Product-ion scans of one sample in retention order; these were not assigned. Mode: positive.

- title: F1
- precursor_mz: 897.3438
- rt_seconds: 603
Peak m/z  Int.
===================
261.222   2
263.238   3
337.275   3
339.290   1
547.473   2
597.489   15
599.505   100
600.510   3
601.519   19
651.536   1
861.735   3
879.746   28
880.749   2
893.922   1
//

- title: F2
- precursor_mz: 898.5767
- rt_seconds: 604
Peak m/z  Int.
===================
263.239   4
264.242   2
337.275   3
338.278   2
597.490   5
598.494   14
599.504   49
600.509   100
601.513   76
602.524   18
603.527   13
863.744   4
880.751   19
881.754   45
//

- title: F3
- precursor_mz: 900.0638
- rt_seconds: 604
Peak m/z  Int.
===================
263.238   3
264.241   3
339.286   2
598.494   8
599.501   27
600.508   65
601.513   100
602.517   87
603.527   18
604.530   15
864.749   6
881.750   2
882.757   72
896.929   3
//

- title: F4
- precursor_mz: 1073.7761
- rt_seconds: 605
Peak m/z  Int.
===================
116.972   5
134.981   5
195.038   98
628.650   4
977.749   5
977.787   25
1035.683  8
1055.907  5
1070.361  3
1073.769  100
//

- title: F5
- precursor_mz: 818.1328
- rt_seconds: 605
Peak m/z  Int.
===================
184.076   25
264.274   100
265.270   90
266.277   40
519.442   42
533.539   57
547.464   72
560.583   15
589.484   30
//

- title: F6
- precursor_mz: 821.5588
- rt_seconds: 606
Peak m/z  Int.
===================
520.446   6
521.458   21
522.461   26
523.474   63
524.477   76
547.474   71
548.477   94
549.488   10
550.492   13
575.505   64
576.509   100
578.523   6
603.536   11
604.540   19
//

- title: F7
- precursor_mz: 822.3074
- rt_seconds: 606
Peak m/z  Int.
===================
520.446   6
521.457   14
522.461   23
523.473   44
524.477   77
547.474   45
548.477   95
549.485   10
550.492   13
575.505   41
576.508   100
577.512   8
603.532   6
604.538   18
//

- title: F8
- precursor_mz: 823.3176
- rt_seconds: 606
Peak m/z  Int.
===================
522.459   19
523.467   42
524.477   70
525.480   65
547.474   21
548.477   80
549.480   93
550.490   11
551.495   10
575.504   20
576.507   76
577.510   100
604.540   11
605.543   18
//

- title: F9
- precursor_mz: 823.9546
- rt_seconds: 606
Peak m/z  Int.
===================
522.460   20
523.467   35
524.475   64
525.480   84
526.483   58
548.477   53
549.480   100
550.483   85
551.495   12
576.508   44
577.511   95
578.514   91
605.542   15
606.545   16
//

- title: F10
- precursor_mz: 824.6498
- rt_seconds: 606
Peak m/z  Int.
===================
522.460   18
523.468   28
524.476   64
525.480   71
526.483   78
527.488   27
548.480   49
549.482   98
550.483   91
551.488   57
576.507   24
577.512   72
578.513   100
579.520   54
//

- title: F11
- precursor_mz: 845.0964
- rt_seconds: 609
Peak m/z  Int.
===================
523.469   17
545.462   24
547.479   100
549.493   11
571.476   14
573.485   34
575.500   16
577.524   22
587.588   12
599.506   38
599.541   11
601.523   26
809.697   8
827.718   17
//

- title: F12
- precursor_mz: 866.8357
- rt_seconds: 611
Peak m/z  Int.
===================
262.252   17
264.267   5
364.358   1
563.490   1
584.583   5
586.592   5
610.599   2
612.611   11
864.057   1
866.837   100
//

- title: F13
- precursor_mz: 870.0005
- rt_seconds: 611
Peak m/z  Int.
===================
262.254   92
263.262   66
264.270   40
392.392   33
573.480   24
575.506   100
587.620   37
588.597   31
589.482   31
612.614   88
613.479   63
613.603   32
614.600   38
615.615   60
//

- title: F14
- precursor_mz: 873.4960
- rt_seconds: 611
Peak m/z  Int.
===================
263.237   4
313.274   2
573.489   11
574.492   5
575.505   100
576.509   47
577.518   4
578.524   2
599.505   58
600.508   30
601.520   9
602.523   5
855.747   18
856.750   18
//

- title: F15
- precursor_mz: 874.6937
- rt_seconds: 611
Peak m/z  Int.
===================
574.493   11
575.503   47
576.508   100
577.511   90
578.523   5
599.505   19
600.509   64
601.512   66
602.524   9
603.526   10
839.742   5
856.751   6
857.753   52
871.999   4
//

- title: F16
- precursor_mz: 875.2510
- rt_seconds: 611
Peak m/z  Int.
===================
263.237   3
574.491   10
575.502   37
576.507   92
577.511   100
578.521   3
579.524   4
599.504   14
600.507   53
601.510   67
602.522   7
603.524   9
839.740   4
857.752   45
//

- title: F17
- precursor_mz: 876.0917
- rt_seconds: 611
Peak m/z  Int.
===================
574.490   6
575.500   22
576.507   64
577.511   100
578.514   78
579.525   4
599.502   5
600.508   29
601.511   62
602.515   59
603.524   8
604.529   7
840.745   5
858.755   56
//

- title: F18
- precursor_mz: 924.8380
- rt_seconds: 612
Peak m/z  Int.
===================
339.287   9
575.508   14
576.508   39
577.512   38
599.506   26
601.513   50
602.522   100
603.527   100
624.508   25
625.515   42
626.522   26
627.533   85
651.527   12
907.772   86
//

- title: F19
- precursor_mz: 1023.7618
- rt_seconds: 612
Peak m/z  Int.
===================
116.976   2
195.036   100
599.512   14
953.775   41
1023.766  12
//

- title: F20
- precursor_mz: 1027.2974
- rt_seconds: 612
Peak m/z  Int.
===================
207.026   9
223.059   6
266.999   8
281.054   27
341.017   16
343.017   15
355.071   30
371.100   38
372.098   29
429.087   20
445.114   37
445.133   6
446.130   6
1027.300  100
//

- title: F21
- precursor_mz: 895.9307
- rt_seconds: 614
Peak m/z  Int.
===================
262.254   66
263.257   81
264.261   26
525.467   11
598.491   11
599.506   47
601.521   37
613.483   51
613.611   32
614.617   67
615.499   21
615.620   51
877.729   17
881.760   100
//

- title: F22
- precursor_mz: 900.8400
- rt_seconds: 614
Peak m/z  Int.
===================
263.237   6
264.241   5
339.289   4
599.504   34
600.508   76
601.513   96
602.523   100
603.526   94
604.540   9
605.540   9
865.758   10
882.765   7
883.768   78
897.935   7
//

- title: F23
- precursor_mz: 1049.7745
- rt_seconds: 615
Peak m/z  Int.
===================
116.969   8
152.989   1
195.036   100
1049.772  64
//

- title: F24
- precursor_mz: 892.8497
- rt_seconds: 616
Peak m/z  Int.
===================
262.255   25
265.251   1
392.391   2
523.472   7
549.488   9
551.506   3
577.520   9
605.550   1
612.503   1
612.610   28
614.629   1
889.928   1
890.029   1
892.850   100
//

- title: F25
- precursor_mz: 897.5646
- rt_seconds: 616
Peak m/z  Int.
===================
311.239   13
551.506   88
552.510   100
575.501   16
599.507   54
600.508   42
601.520   54
612.615   13
623.506   53
624.509   67
879.758   13
880.749   50
881.763   17
892.756   23
//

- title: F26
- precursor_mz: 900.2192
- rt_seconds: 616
Peak m/z  Int.
===================
263.238   4
575.505   4
576.508   7
598.492   3
599.505   42
600.509   82
601.520   65
602.523   100
603.537   7
604.538   13
625.520   3
626.524   7
864.755   6
882.766   44
//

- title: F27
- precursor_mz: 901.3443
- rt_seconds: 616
Peak m/z  Int.
===================
263.237   4
576.510   6
577.508   4
599.505   21
600.509   61
601.515   91
602.525   95
603.528   100
604.540   10
605.543   9
626.526   5
627.528   6
865.758   6
883.769   59
//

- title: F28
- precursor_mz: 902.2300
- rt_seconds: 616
Peak m/z  Int.
===================
577.513   5
578.512   4
599.504   9
600.509   34
601.513   76
602.520   100
603.527   97
604.531   82
605.542   10
606.546   8
627.526   6
628.530   7
866.766   6
884.771   66
//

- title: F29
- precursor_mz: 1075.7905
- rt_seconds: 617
Peak m/z  Int.
===================
116.971   12
152.992   1
195.037   100
576.528   2
881.791   3
929.757   2
939.830   1
1075.789  74
//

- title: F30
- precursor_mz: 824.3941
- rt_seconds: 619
Peak m/z  Int.
===================
521.456   4
522.462   7
523.472   31
524.477   60
525.481   9
549.488   50
550.493   100
551.499   27
552.509   22
553.512   3
577.521   27
578.523   71
579.526   11
606.553   6
//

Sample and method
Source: Rattus norvegicus
Sample: method: QTOF positive mode; material: mammary gland fat pad
Data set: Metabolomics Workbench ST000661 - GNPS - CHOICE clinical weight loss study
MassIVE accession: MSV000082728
